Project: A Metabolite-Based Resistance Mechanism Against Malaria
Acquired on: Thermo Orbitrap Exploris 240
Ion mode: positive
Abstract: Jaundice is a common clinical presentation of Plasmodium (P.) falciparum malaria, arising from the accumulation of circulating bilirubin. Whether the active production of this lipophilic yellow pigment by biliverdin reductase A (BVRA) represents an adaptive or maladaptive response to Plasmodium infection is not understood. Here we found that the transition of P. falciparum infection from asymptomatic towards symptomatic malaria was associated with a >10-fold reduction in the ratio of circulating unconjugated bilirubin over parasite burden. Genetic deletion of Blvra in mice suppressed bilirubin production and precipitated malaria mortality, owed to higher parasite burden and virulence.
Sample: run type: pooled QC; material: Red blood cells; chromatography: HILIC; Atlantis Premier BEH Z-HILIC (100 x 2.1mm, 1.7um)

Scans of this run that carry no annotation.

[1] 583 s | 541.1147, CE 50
> 33 %:
303.016
8–33 %:
128.094 167.129 285.889 302.018 405.324 475.686 541.115
≤ 8 %:
148.111 153.990

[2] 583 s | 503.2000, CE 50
> 33 %:
239.106 247.092
8–33 %:
265.104
≤ 8 %:
84.090 114.072 131.119 180.195 221.096 263.087 383.812

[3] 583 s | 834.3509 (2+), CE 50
> 33 %:
239.106
8–33 %:
165.496 240.108 241.102 246.996 249.914 779.426 1611.811

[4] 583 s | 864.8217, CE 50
> 33 %:
261.087 277.062
8–33 %:
128.981 262.094 614.934

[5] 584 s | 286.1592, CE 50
> 33 %:
128.946 241.104 241.156 245.106

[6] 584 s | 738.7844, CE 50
> 33 %:
261.088 262.091
8–33 %:
263.084
≤ 8 %:
100.075 157.133 158.136 174.020

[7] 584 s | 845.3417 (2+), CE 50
> 33 %:
239.106 261.088
8–33 %:
213.942 240.106 247.657 979.103 1297.804 1488.864

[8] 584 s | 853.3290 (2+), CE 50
> 33 %:
239.106 277.061
8–33 %:
515.153
≤ 8 %:
179.118 244.028 276.524 542.031 663.503 743.517 1114.096 1266.360 1336.113

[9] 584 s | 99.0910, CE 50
> 33 %:
51.954 55.468 58.395 59.599 72.433 80.239

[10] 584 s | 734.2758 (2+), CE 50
> 33 %:
239.106 277.053 515.151
8–33 %:
295.063 318.081 694.123 826.225
≤ 8 %:
152.036 166.648

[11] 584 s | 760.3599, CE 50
> 33 %:
239.106 283.070 284.072
8–33 %:
83.398

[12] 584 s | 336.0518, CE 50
> 33 %:
197.444 228.419

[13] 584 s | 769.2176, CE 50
> 33 %:
263.003 292.026 293.027 386.274 531.128

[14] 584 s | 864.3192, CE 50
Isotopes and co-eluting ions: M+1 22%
> 33 %:
261.088 277.061
8–33 %:
261.119 499.184
≤ 8 %:
93.950 212.847

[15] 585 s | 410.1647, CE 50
> 33 %:
89.061 239.106 337.393 381.401

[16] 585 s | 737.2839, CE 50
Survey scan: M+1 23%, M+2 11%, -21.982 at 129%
> 33 %:
261.088
≤ 8 %:
157.134

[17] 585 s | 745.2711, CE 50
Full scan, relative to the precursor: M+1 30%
> 33 %:
261.087
8–33 %:
96.898 114.904 277.061

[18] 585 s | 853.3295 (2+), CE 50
> 33 %:
239.106 277.061
8–33 %:
228.428 240.108 380.653 498.146 515.153 546.207 616.180 1320.782
≤ 8 %:
277.385

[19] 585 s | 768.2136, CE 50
> 33 %:
292.027 293.025 530.125
8–33 %:
143.127 262.010 354.948 500.563

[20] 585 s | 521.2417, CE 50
> 33 %:
283.069
8–33 %:
91.762 262.421
≤ 8 %:
61.678 75.428 154.724

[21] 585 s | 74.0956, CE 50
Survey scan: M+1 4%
> 33 %:
74.096
8–33 %:
46.065
≤ 8 %:
56.049

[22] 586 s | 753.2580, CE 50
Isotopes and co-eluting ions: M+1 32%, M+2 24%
> 33 %:
277.061
8–33 %:
515.151
≤ 8 %:
295.062 318.079

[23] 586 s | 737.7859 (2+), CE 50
> 33 %:
261.088
≤ 8 %:
157.133 262.091 499.186

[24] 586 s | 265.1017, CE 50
> 33 %:
247.092
8–33 %:
114.072
≤ 8 %:
50.164 64.175 70.065 107.700 111.745 154.483 169.363 228.426

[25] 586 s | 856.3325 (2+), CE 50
> 33 %:
261.089 616.176

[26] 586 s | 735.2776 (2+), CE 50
> 33 %:
176.279 179.952 239.106 240.108 515.148 832.525

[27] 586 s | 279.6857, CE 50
> 33 %:
58.065 70.065 84.081 120.081 206.152
8–33 %:
77.953 102.068

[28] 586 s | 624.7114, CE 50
> 33 %:
112.387 189.131 217.136

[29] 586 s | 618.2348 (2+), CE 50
> 33 %:
138.005 221.744 261.089 1106.436 1130.697

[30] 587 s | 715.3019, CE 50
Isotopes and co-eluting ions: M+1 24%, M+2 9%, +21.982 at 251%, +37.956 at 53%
> 33 %:
239.106
8–33 %:
131.118
≤ 8 %:
81.885 84.081 88.076 112.099 143.117 152.038 394.083 473.259

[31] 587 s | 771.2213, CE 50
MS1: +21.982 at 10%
> 33 %:
296.024 534.123
8–33 %:
295.024
≤ 8 %:
90.116 205.110 294.012 330.281 337.052 370.801

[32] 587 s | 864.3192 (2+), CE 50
> 33 %:
261.088 296.025 477.544 655.312 1165.696

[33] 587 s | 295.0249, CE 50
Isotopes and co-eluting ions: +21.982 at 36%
> 33 %:
295.026
8–33 %:
173.871 293.011
≤ 8 %:
74.077 74.915 80.092 118.853 120.157

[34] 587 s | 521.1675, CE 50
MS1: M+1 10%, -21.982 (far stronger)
> 33 %:
283.070
≤ 8 %:
65.928 124.115 261.088

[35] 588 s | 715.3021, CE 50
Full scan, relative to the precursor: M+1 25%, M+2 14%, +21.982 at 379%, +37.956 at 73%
> 33 %:
87.863 107.465 111.973 239.105 257.412

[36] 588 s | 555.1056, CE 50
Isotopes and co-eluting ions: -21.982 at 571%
> 33 %:
261.088 318.006
8–33 %:
72.073 82.811 115.682 162.333 182.597

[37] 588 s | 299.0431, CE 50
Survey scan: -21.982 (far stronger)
> 33 %:
59.061 161.837 253.060 299.046
8–33 %:
85.025

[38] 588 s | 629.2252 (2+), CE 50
> 33 %:
131.007 146.597 271.524 511.793

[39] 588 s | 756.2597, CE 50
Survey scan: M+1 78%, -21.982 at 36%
> 33 %:
91.911 111.461 351.489 384.197 417.101

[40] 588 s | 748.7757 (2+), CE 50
> 33 %:
190.024 228.428 331.999 601.960

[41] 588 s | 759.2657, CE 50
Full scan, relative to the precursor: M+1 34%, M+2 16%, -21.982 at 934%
> 33 %:
283.069
8–33 %:
133.869 268.246 284.074

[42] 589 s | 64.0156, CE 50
> 33 %:
40.575 46.834 62.082

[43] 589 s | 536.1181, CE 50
> 33 %:
210.851 299.045 414.869
8–33 %:
222.747

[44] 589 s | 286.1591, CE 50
> 33 %:
51.877 63.441 94.655 107.175 166.626

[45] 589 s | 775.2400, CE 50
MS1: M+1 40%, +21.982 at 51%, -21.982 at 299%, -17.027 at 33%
> 33 %:
235.900 299.046 389.377 391.374

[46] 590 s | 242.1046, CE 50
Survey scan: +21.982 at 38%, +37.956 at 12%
> 33 %:
242.106
8–33 %:
73.422 92.485 133.687 146.633 211.407

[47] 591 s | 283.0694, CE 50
> 33 %:
239.106
8–33 %:
131.118 283.070
≤ 8 %:
70.065 84.982 89.060 195.082 262.186

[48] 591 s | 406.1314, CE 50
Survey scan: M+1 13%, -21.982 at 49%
> 33 %:
406.134
8–33 %:
55.485 63.000 72.311 92.590 100.585 152.331 152.349 388.125

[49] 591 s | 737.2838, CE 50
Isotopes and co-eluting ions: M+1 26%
> 33 %:
94.467 153.705 213.342 270.534 577.978

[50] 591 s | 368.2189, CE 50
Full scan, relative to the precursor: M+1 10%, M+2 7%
> 33 %:
75.072 76.320 93.682 103.751 108.050 120.024 202.280

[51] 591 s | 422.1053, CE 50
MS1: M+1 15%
> 33 %:
65.711 75.593 167.196 185.682 219.288
